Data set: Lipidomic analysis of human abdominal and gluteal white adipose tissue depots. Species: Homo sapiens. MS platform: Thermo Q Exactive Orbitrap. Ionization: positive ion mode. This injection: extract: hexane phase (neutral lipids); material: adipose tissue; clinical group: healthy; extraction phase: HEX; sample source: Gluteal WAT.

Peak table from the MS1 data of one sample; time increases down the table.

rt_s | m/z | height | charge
62 | 385.179 | 2.0e5 | -
62 | 392.265 | 1.9e5 | -
62 | 548.347 | 1.8e5 | -
62 | 265.180 | 1.8e5 | -
62 | 295.191 | 1.7e5 | -
62 | 294.264 | 1.7e5 | -
62 | 255.196 | 1.7e5 | -
62 | 267.123 | 1.6e5 | -
62 | 328.212 | 1.6e5 | -
62 | 460.294 | 1.6e5 | -
62 | 336.311 | 1.5e5 | -
62 | 382.259 | 1.5e5 | -
62 | 404.338 | 1.4e5 | -
62 | 730.523 | 1.4e5 | -
62 | 477.097 | 1.4e5 | -
62 | 332.280 | 1.4e5 | -
62 | 491.113 | 1.4e5 | -
62 | 364.343 | 1.3e5 | -
62 | 285.207 | 1.3e5 | -
62 | 270.316 | 1.3e5 | -
62 | 372.239 | 1.2e5 | -
62 | 360.311 | 1.2e5 | -
62 | 370.223 | 1.1e5 | -
62 | 400.270 | 1.1e5 | -
62 | 386.254 | 1.1e5 | -
62 | 337.235 | 1.1e5 | -
62 | 592.374 | 1.1e5 | -
62 | 774.550 | 1.0e5 | -
62 | 302.233 | 1.0e5 | -
62 | 358.296 | 9.1e4 | -
62 | 323.185 | 8.5e4 | -
62 | 674.506 | 8.1e4 | -
62 | 286.202 | 7.9e4 | -
62 | 362.254 | 6.9e4 | -
62 | 299.149 | 6.6e4 | -
62 | 279.196 | 6.1e4 | -
62 | 623.956 | 6.0e4 | -
62 | 514.880 | 5.7e4 | -
62 | 263.201 | 5.7e4 | -
62 | 281.139 | 5.4e4 | -
65 | 284.332 | 1.1e6 | 1
65 | 330.337 | 3.1e5 | -
65 | 286.144 | 2.8e5 | -
65 | 318.192 | 1.4e5 | -
65 | 429.122 | 1.2e5 | -
65 | 376.270 | 1.0e5 | -
65 | 301.165 | 8.8e4 | -
65 | 356.389 | 7.7e4 | -
65 | 659.515 | 4.7e4 | -
68 | 297.170 | 8.8e4 | -
70 | 298.202 | 6.9e5 | -
70 | 310.202 | 4.4e5 | -
70 | 326.233 | 2.0e5 | -
70 | 293.175 | 1.8e5 | -
70 | 338.233 | 1.7e5 | -
70 | 302.197 | 7.8e4 | -
70 | 274.202 | 7.1e4 | -
70 | 316.249 | 6.1e4 | -
70 | 266.173 | 4.2e4 | -
70 | 374.255 | 3.8e4 | -
73 | 342.228 | 2.7e5 | -
73 | 269.175 | 1.1e5 | -
73 | 370.259 | 1.0e5 | -
73 | 425.317 | 9.8e4 | 1
73 | 314.233 | 6.9e4 | -
73 | 280.838 | 4.8e4 | -
73 | 359.206 | 3.9e4 | -
73 | 400.768 | 3.4e4 | -
73 | 834.615 | 3.3e4 | -
76 | 307.248 | 6.0e4 | -
76 | 326.824 | 3.5e4 | -
78 | 290.270 | 5.5e5 | -
78 | 283.191 | 4.2e5 | -
78 | 325.201 | 2.3e5 | -
78 | 300.217 | 2.0e5 | -
78 | 340.864 | 5.3e4 | -
78 | 329.252 | 3.9e4 | -
81 | 323.222 | 3.8e5 | -
81 | 356.244 | 3.1e5 | -
81 | 368.280 | 1.4e5 | -
81 | 299.176 | 1.1e5 | -
81 | 391.210 | 7.8e4 | -
84 | 325.163 | 1.7e6 | -
84 | 348.239 | 1.2e6 | -
84 | 652.553 | 5.2e4 | -
84 | 354.264 | 4.7e4 | -
86 | 309.207 | 4.3e5 | -
86 | 695.493 | 8.5e4 | -
86 | 666.473 | 8.4e4 | -
86 | 283.227 | 6.5e4 | -
86 | 640.588 | 4.6e4 | -
86 | 419.248 | 4.3e4 | -
86 | 312.225 | 4.2e4 | -
86 | 388.270 | 3.9e4 | -
89 | 337.238 | 4.2e5 | -
89 | 281.175 | 3.2e5 | -
89 | 284.850 | 1.4e5 | -
89 | 384.275 | 1.1e5 | -
89 | 368.823 | 1.0e5 | 1
89 | 263.165 | 7.8e4 | -
89 | 866.780 | 6.2e4 | -
89 | 268.865 | 6.1e4 | -
89 | 453.344 | 6.0e4 | -
89 | 287.242 | 6.0e4 | -
89 | 440.318 | 5.4e4 | -
89 | 262.926 | 5.3e4 | -
89 | 602.932 | 5.0e4 | -
89 | 338.849 | 5.0e4 | -
89 | 360.275 | 4.9e4 | -
89 | 328.257 | 4.8e4 | -
89 | 254.139 | 4.6e4 | -
89 | 353.842 | 4.6e4 | -
89 | 508.370 | 4.6e4 | -
89 | 398.823 | 4.3e4 | -
89 | 739.629 | 4.3e4 | -
89 | 328.821 | 4.1e4 | -
89 | 297.898 | 4.0e4 | -
89 | 352.837 | 3.4e4 | -
92 | 337.201 | 3.7e5 | -
92 | 339.217 | 3.0e5 | -
92 | 554.419 | 1.2e5 | -
92 | 730.523 | 8.7e4 | -
92 | 311.869 | 8.7e4 | -
92 | 280.891 | 8.1e4 | -
92 | 361.199 | 8.0e4 | -
92 | 319.880 | 6.7e4 | -
92 | 385.813 | 6.5e4 | -
92 | 255.945 | 5.3e4 | -
92 | 319.225 | 5.2e4 | -
92 | 425.842 | 4.9e4 | -
92 | 336.852 | 4.8e4 | -
92 | 598.507 | 4.4e4 | -
92 | 453.801 | 4.2e4 | -
92 | 331.003 | 4.1e4 | -
92 | 404.840 | 3.4e4 | -
92 | 399.359 | 3.1e4 | -
94 | 293.175 | 1.1e6 | 1
94 | 312.254 | 5.7e5 | -
94 | 338.233 | 3.5e5 | -
94 | 265.217 | 8.8e4 | -
94 | 281.212 | 7.1e4 | -
94 | 408.852 | 6.7e4 | -
94 | 408.286 | 4.3e4 | -
97 | 358.202 | 1.5e6 | 1
97 | 313.144 | 1.5e6 | 1
97 | 335.126 | 1.4e6 | 1
97 | 351.100 | 7.5e5 | -
97 | 329.233 | 1.1e5 | -
97 | 346.259 | 8.0e4 | -
97 | 301.249 | 7.4e4 | -
97 | 252.204 | 4.0e4 | -
97 | 865.770 | 3.9e4 | -
97 | 462.330 | 3.3e4 | -
100 | 302.306 | 5.7e5 | -
100 | 372.275 | 5.8e4 | -
100 | 323.932 | 4.1e4 | -
102 | 269.248 | 2.7e5 | -
102 | 724.514 | 7.3e4 | 2
105 | 284.908 | 7.2e4 | -
108 | 267.173 | 1.3e6 | 1
108 | 464.287 | 1.8e5 | -
108 | 350.893 | 1.4e5 | -
108 | 518.371 | 4.4e4 | -
108 | 420.825 | 4.4e4 | -
108 | 367.249 | 3.8e4 | -
108 | 257.100 | 3.3e4 | -
108 | 488.325 | 3.1e4 | -
110 | 324.217 | 1.7e6 | 1
110 | 317.116 | 9.8e5 | 1
110 | 753.536 | 5.8e4 | -
113 | 421.234 | 3.7e5 | -
113 | 444.310 | 3.6e5 | -
113 | 259.191 | 7.3e4 | -
113 | 295.884 | 7.3e4 | -
113 | 505.856 | 7.0e4 | -
113 | 750.626 | 3.7e4 | -
113 | 489.363 | 3.1e4 | -
115 | 444.333 | 1.3e5 | -
115 | 273.185 | 1.1e5 | -
115 | 336.196 | 1.0e5 | -
115 | 418.881 | 9.9e4 | -
115 | 486.869 | 6.0e4 | -
115 | 257.175 | 4.9e4 | -
115 | 310.223 | 3.2e4 | -
118 | 400.306 | 9.6e4 | -
118 | 386.290 | 6.7e4 | -
118 | 379.857 | 6.6e4 | -
118 | 536.893 | 6.4e4 | -
118 | 732.549 | 6.1e4 | -
118 | 286.949 | 5.2e4 | -
118 | 367.883 | 3.9e4 | -
118 | 294.868 | 3.7e4 | -
121 | 362.866 | 1.3e5 | -
121 | 688.523 | 1.2e5 | -
121 | 652.413 | 5.1e4 | -
121 | 370.129 | 4.6e4 | -
121 | 340.285 | 3.0e4 | -
123 | 644.496 | 1.7e5 | 1
123 | 308.280 | 6.6e4 | -
123 | 356.279 | 6.6e4 | -
123 | 435.871 | 5.2e4 | -
123 | 712.609 | 4.1e4 | -
123 | 739.630 | 3.8e4 | -
126 | 642.471 | 1.0e5 | -
126 | 722.506 | 8.9e4 | -
126 | 261.093 | 3.7e4 | -
126 | 497.425 | 3.3e4 | -
129 | 600.469 | 3.0e5 | 1
129 | 678.480 | 1.9e5 | 1
129 | 294.879 | 1.2e5 | -
129 | 389.113 | 9.7e4 | -
129 | 297.083 | 7.4e4 | -
129 | 367.248 | 5.0e4 | -
129 | 825.774 | 3.6e4 | -
131 | 556.443 | 4.8e5 | 1
131 | 634.454 | 3.7e5 | 1
131 | 340.249 | 1.1e5 | -
131 | 267.160 | 8.8e4 | -
131 | 395.790 | 6.6e4 | -
131 | 388.270 | 5.9e4 | -
131 | 342.264 | 3.8e4 | -
134 | 640.465 | 1.2e6 | -
134 | 590.428 | 8.1e5 | 1
134 | 512.417 | 7.0e5 | 1
134 | 597.442 | 4.6e5 | 1
134 | 279.196 | 9.0e4 | -
134 | 325.238 | 6.8e4 | -
134 | 402.359 | 5.8e4 | -
134 | 440.318 | 4.3e4 | -
134 | 698.594 | 4.3e4 | -
134 | 696.579 | 4.1e4 | -
134 | 396.368 | 3.5e4 | -
134 | 339.253 | 3.4e4 | -
134 | 576.379 | 3.4e4 | -
137 | 468.391 | 8.9e5 | 1
137 | 403.234 | 7.4e5 | -
137 | 425.216 | 7.3e5 | -
137 | 728.517 | 6.8e5 | -
137 | 448.292 | 4.1e5 | -
137 | 421.336 | 1.8e5 | -
137 | 329.160 | 1.2e5 | -
137 | 918.813 | 4.3e4 | -
137 | 531.410 | 4.3e4 | -
139 | 546.401 | 1.8e6 | 1
139 | 258.243 | 6.5e4 | -
139 | 312.226 | 3.7e4 | -
139 | 352.898 | 3.1e4 | -
142 | 424.364 | 1.2e6 | 1
142 | 376.307 | 2.9e5 | -
142 | 417.302 | 2.5e5 | -
142 | 323.222 | 1.8e5 | -
142 | 287.222 | 1.2e5 | -
142 | 369.264 | 8.6e4 | -
142 | 904.622 | 6.2e4 | -
142 | 507.331 | 5.3e4 | -
142 | 466.365 | 5.3e4 | -
142 | 381.263 | 4.0e4 | -
145 | 552.412 | 1.4e6 | 1
145 | 596.438 | 1.4e6 | -
145 | 508.386 | 1.3e6 | -
145 | 486.380 | 1.8e5 | -
145 | 441.322 | 1.7e5 | -
145 | 463.304 | 8.9e4 | -
145 | 527.870 | 5.2e4 | -
145 | 753.644 | 4.8e4 | -
147 | 380.338 | 8.3e5 | 1
147 | 641.468 | 4.2e5 | -
147 | 363.311 | 2.7e5 | 1
147 | 293.248 | 8.3e4 | -
147 | 315.180 | 4.9e4 | -
147 | 266.173 | 3.9e4 | -
150 | 397.296 | 5.7e5 | 1
150 | 772.544 | 4.1e5 | -
150 | 336.311 | 3.9e5 | 1
150 | 442.353 | 2.9e5 | 1
150 | 340.249 | 2.2e5 | -
150 | 329.280 | 1.4e5 | -
150 | 419.278 | 1.4e5 | -
150 | 368.280 | 1.2e5 | -
150 | 271.154 | 1.1e5 | -
150 | 404.338 | 4.4e4 | -
150 | 385.295 | 3.9e4 | -
150 | 340.285 | 3.9e4 | -
150 | 316.212 | 3.6e4 | -
150 | 257.100 | 3.2e4 | -
153 | 398.327 | 4.5e5 | 1
153 | 329.173 | 3.8e5 | -
153 | 307.191 | 3.3e5 | -
153 | 375.251 | 2.6e5 | -
153 | 265.180 | 1.5e5 | -
153 | 384.311 | 5.0e4 | -
153 | 305.247 | 4.4e4 | -
153 | 592.374 | 4.2e4 | -
153 | 325.273 | 3.3e4 | -
155 | 388.262 | 1.5e6 | -
155 | 861.599 | 6.9e4 | -
155 | 320.316 | 4.7e4 | -
155 | 291.232 | 4.5e4 | -
158 | 331.225 | 1.8e5 | -
158 | 326.269 | 1.2e5 | -
158 | 530.371 | 4.9e4 | -
158 | 549.381 | 4.8e4 | -
158 | 261.222 | 4.5e4 | -
158 | 517.394 | 4.1e4 | -
158 | 279.094 | 3.6e4 | -
161 | 311.295 | 2.7e5 | -
161 | 356.353 | 1.3e5 | -
161 | 510.391 | 7.1e4 | -
161 | 299.186 | 4.1e4 | -
163 | 729.521 | 2.8e5 | -
163 | 448.416 | 1.6e5 | -
163 | 299.222 | 1.0e5 | -
163 | 427.246 | 6.8e4 | -
163 | 315.273 | 5.5e4 | -
163 | 463.082 | 4.2e4 | -
163 | 351.253 | 3.9e4 | -
163 | 396.368 | 3.9e4 | -
163 | 304.155 | 3.5e4 | -
166 | 706.454 | 9.9e4 | -
166 | 377.310 | 6.4e4 | -
169 | 251.047 | 6.1e5 | 1
169 | 408.231 | 3.1e5 | 1
169 | 363.172 | 1.0e5 | -
169 | 428.338 | 8.3e4 | -
169 | 580.918 | 6.7e4 | -
169 | 618.350 | 4.0e4 | -
169 | 328.257 | 3.3e4 | -
171 | 624.442 | 7.2e4 | 2
171 | 371.316 | 4.2e4 | -
174 | 690.459 | 1.3e5 | -
174 | 356.389 | 7.1e4 | -
174 | 514.879 | 6.7e4 | -
174 | 384.312 | 5.9e4 | -
174 | 373.276 | 4.9e4 | -
174 | 260.158 | 4.6e4 | -
174 | 640.588 | 4.1e4 | -
177 | 686.497 | 8.6e4 | -
177 | 602.931 | 6.3e4 | -
177 | 336.129 | 4.4e4 | -
177 | 592.373 | 3.6e4 | -
179 | 571.462 | 1.5e5 | -
179 | 544.386 | 1.3e5 | -
179 | 426.325 | 5.5e4 | -
179 | 656.583 | 4.8e4 | -
182 | 604.443 | 2.6e5 | -
182 | 323.222 | 1.6e5 | -
182 | 530.349 | 1.3e5 | -
182 | 580.415 | 1.1e5 | -
182 | 502.318 | 1.0e5 | -
182 | 343.248 | 3.5e4 | -
185 | 646.455 | 6.4e4 | 2
185 | 509.876 | 4.3e4 | -
185 | 688.523 | 4.2e4 | -
185 | 374.064 | 4.1e4 | -
187 | 526.432 | 5.2e5 | 1
187 | 358.369 | 5.2e5 | 1
187 | 560.417 | 4.7e5 | 1
187 | 500.360 | 1.3e5 | -
187 | 411.173 | 1.2e5 | -
187 | 456.231 | 8.7e4 | -
187 | 252.217 | 4.3e4 | -
190 | 464.359 | 1.1e6 | 1
190 | 463.132 | 6.2e5 | 1
190 | 380.338 | 4.3e5 | -
190 | 480.158 | 3.2e5 | 1
190 | 508.190 | 2.7e5 | 1
190 | 363.311 | 1.8e5 | -
190 | 485.114 | 1.7e5 | -
190 | 297.083 | 1.7e5 | -
190 | 371.102 | 1.7e5 | -
190 | 289.274 | 1.5e5 | -
190 | 445.121 | 1.5e5 | -
190 | 530.370 | 1.3e5 | -
190 | 311.257 | 1.2e5 | -
190 | 746.564 | 1.1e5 | -
190 | 448.340 | 7.5e4 | -
193 | 299.351 | 4.2e4 | -
195 | 284.332 | 8.7e5 | 1
195 | 482.406 | 6.4e5 | 1
195 | 516.391 | 6.2e5 | 1
195 | 319.285 | 4.8e5 | 1
195 | 336.311 | 4.7e5 | 1
195 | 456.333 | 1.5e5 | -
195 | 422.349 | 1.1e5 | -
195 | 341.269 | 8.3e4 | -
195 | 536.892 | 7.2e4 | -
195 | 328.082 | 4.2e4 | -
198 | 330.337 | 2.1e5 | 1
198 | 352.322 | 1.6e5 | -
198 | 376.270 | 1.2e5 | -
198 | 374.303 | 6.8e4 | -
198 | 505.129 | 4.3e4 | -
201 | 492.365 | 1.1e5 | -
201 | 270.316 | 9.0e4 | -
201 | 470.853 | 6.2e4 | -
201 | 306.301 | 6.2e4 | -
201 | 460.294 | 5.8e4 | -
201 | 834.615 | 5.3e4 | -
201 | 778.656 | 5.2e4 | -
201 | 369.385 | 5.2e4 | -
